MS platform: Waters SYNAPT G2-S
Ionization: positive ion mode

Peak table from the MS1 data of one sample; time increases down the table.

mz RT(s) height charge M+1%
550.241 719 4.1e2 - -
648.284 719 5.7e2 - -
630.276 719 4.3e2 - -
390.164 719 7.1e2 - -
163.040 719 4.0e2 - -
489.201 719 3.9e2 - -
329.107 721 4.7e2 - -
275.090 721 4.6e2 - -
588.207 721 4.4e2 - -
241.266 721 4.0e2 - -
643.261 721 6.0e2 - -
268.296 721 5.3e2 - -
417.163 721 6.9e2 - -
550.248 721 6.5e2 - -
533.239 721 4.5e2 - -
375.093 722 7.3e2 - -
674.301 722 4.9e2 - -
752.221 722 4.6e2 - -
573.232 722 4.3e2 - -
687.191 722 4.2e2 - -
286.306 722 5.1e2 - -
515.209 722 4.5e2 - -
524.214 722 4.3e2 - -
907.251 723 5.2e2 - -
908.251 723 5.4e2 - -
544.163 723 4.6e2 - -
409.175 723 7.1e2 - -
431.155 723 5.0e2 - -
515.522 724 4.4e2 - -
564.262 724 4.3e2 - -
329.111 724 4.0e2 - -
240.230 724 7.2e2 - -
503.207 724 5.1e2 - -
453.180 726 4.1e2 - -
604.276 726 4.2e2 - -
280.093 726 4.0e2 - -
346.122 726 4.9e2 - -
836.223 726 4.7e2 - -
714.296 726 4.7e2 - -
556.235 727 5.7e2 - -
374.139 727 4.3e2 - -
550.243 727 6.9e2 - -
761.210 727 6.7e2 - -
560.226 727 4.4e2 - -
648.287 727 5.7e2 - -
356.111 727 5.6e2 - -
241.266 727 4.2e2 - -
701.305 727 5.3e2 - -
435.172 728 5.9e2 - -
349.324 728 4.3e2 - -
577.246 728 6.0e2 - -
315.075 728 4.8e2 - -
505.221 728 4.4e2 - -
685.182 728 4.2e2 - -
648.276 728 4.1e2 1 54
674.312 728 4.4e2 - -
280.115 729 4.3e2 - -
324.146 729 5.9e2 - -
599.226 729 5.5e2 - -
416.149 729 5.8e2 - -
462.198 729 4.0e2 - -
275.090 729 4.1e2 - -
489.197 730 4.0e2 - -
359.121 731 5.2e2 - -
422.187 731 6.6e2 - -
180.100 731 5.4e2 - -
760.214 731 6.2e2 - -
551.248 731 4.8e2 - -
909.239 732 4.8e2 - -
906.242 732 7.4e2 - -
487.499 732 6.7e2 - -
745.339 732 5.1e2 - -
523.238 732 4.0e2 - -
670.261 732 4.3e2 - -
604.271 733 4.7e2 - -
517.164 733 6.9e2 - -
275.088 733 4.4e2 - -
140.965 733 4.0e2 - -
324.144 733 7.1e2 - -
643.263 733 5.8e2 - -
409.172 733 4.3e2 - -
982.264 733 4.0e2 - -
643.253 734 5.1e2 - -
834.224 734 7.8e2 - -
980.261 734 4.6e2 - -
391.144 734 6.0e2 - -
576.263 734 4.9e2 - -
405.158 734 4.3e2 - -
280.114 734 5.6e2 - -
486.182 735 5.6e2 - -
378.160 735 4.5e2 - -
307.124 735 7.9e2 - -
409.175 735 6.6e2 - -
648.275 735 4.8e2 - -
433.158 735 5.6e2 - -
319.130 735 4.7e2 - -
356.110 735 4.9e2 - -
557.218 735 4.6e2 - -
576.259 735 4.0e2 - -
489.202 736 4.7e2 - -
258.274 736 4.0e2 - -
447.131 736 3.9e2 - -
560.230 736 5.7e2 - -
701.310 736 5.2e2 - -
475.167 736 4.0e2 - -
241.268 736 7.0e2 - -
326.372 736 6.1e2 - -
187.141 736 4.0e2 - -
359.117 737 7.1e2 - -
304.080 737 5.6e2 - -
835.222 737 5.2e2 - -
648.283 737 4.7e2 - -
670.259 737 4.7e2 - -
362.366 737 4.7e2 - -
611.305 737 4.6e2 - -
505.226 737 5.4e2 - -
701.300 737 4.5e2 - -
324.150 737 5.6e2 - -
329.101 737 5.7e2 - -
524.216 737 5.1e2 - -
542.207 738 4.4e2 - -
718.331 738 4.1e2 - -
621.280 738 4.4e2 - -
556.233 738 5.8e2 - -
480.212 738 5.1e2 - -
324.144 738 5.7e2 - -
361.135 739 4.4e2 - -
230.245 739 4.1e2 - -
834.227 739 7.8e2 - -
577.242 739 7.7e2 - -
489.184 739 5.0e2 - -
268.296 739 4.5e2 - -
906.242 739 7.2e2 - -
324.150 739 6.8e2 - -
236.088 739 4.8e2 - -
422.190 739 4.4e2 - -
359.119 740 5.8e2 - -
834.235 742 7.9e2 - -
286.305 742 5.7e2 - -
434.194 742 4.1e2 - -
329.103 743 5.3e2 - -
184.070 743 5.3e2 - -
206.991 743 5.6e2 - -
523.235 743 4.1e2 - -
309.004 743 5.0e2 - -
675.308 743 4.4e2 - -
576.261 743 4.0e2 - -
560.230 744 4.1e2 - -
433.160 744 5.4e2 - -
485.204 744 4.0e2 - -
417.162 744 8.1e2 - -
674.313 744 7.3e2 - -
515.208 744 6.1e2 - -
524.213 745 6.0e2 - -
906.250 745 6.6e2 - -
556.237 745 4.9e2 - -
595.255 745 4.4e2 - -
485.196 745 4.2e2 - -
564.267 745 4.4e2 - -
462.201 745 4.3e2 - -
515.216 745 4.2e2 - -
156.960 746 7.0e2 - -
364.135 746 5.3e2 - -
496.237 746 4.0e2 - -
551.242 746 4.3e2 - -
433.155 746 4.2e2 - -
405.165 746 5.0e2 - -
719.316 746 4.5e2 - -
832.233 746 7.4e2 - -
295.124 746 5.0e2 - -
611.175 746 4.4e2 - -
206.991 746 4.6e2 - -
391.150 746 4.4e2 - -
98.974 746 4.0e2 - -
361.136 747 4.3e2 - -
631.271 747 4.3e2 - -
533.237 747 7.0e2 - -
907.246 747 6.4e2 - -
395.191 747 6.2e2 - -
444.177 748 5.7e2 - -
524.220 748 5.2e2 - -
452.197 748 4.4e2 - -
471.172 748 4.6e2 - -
603.262 749 7.9e2 - -
319.127 749 5.3e2 - -
280.092 749 5.0e2 - -
515.203 749 4.2e2 - -
324.148 749 6.6e2 - -
435.181 749 4.1e2 - -
493.226 749 7.4e2 - -
362.363 749 5.9e2 - -
576.261 749 5.5e2 - -
610.806 749 4.0e2 - -
275.091 749 5.0e2 - -
533.228 749 4.1e2 - -
202.177 749 4.5e2 - -
701.318 751 4.3e2 - -
180.099 751 5.8e2 - -
324.142 751 5.7e2 - -
280.112 751 4.8e2 - -
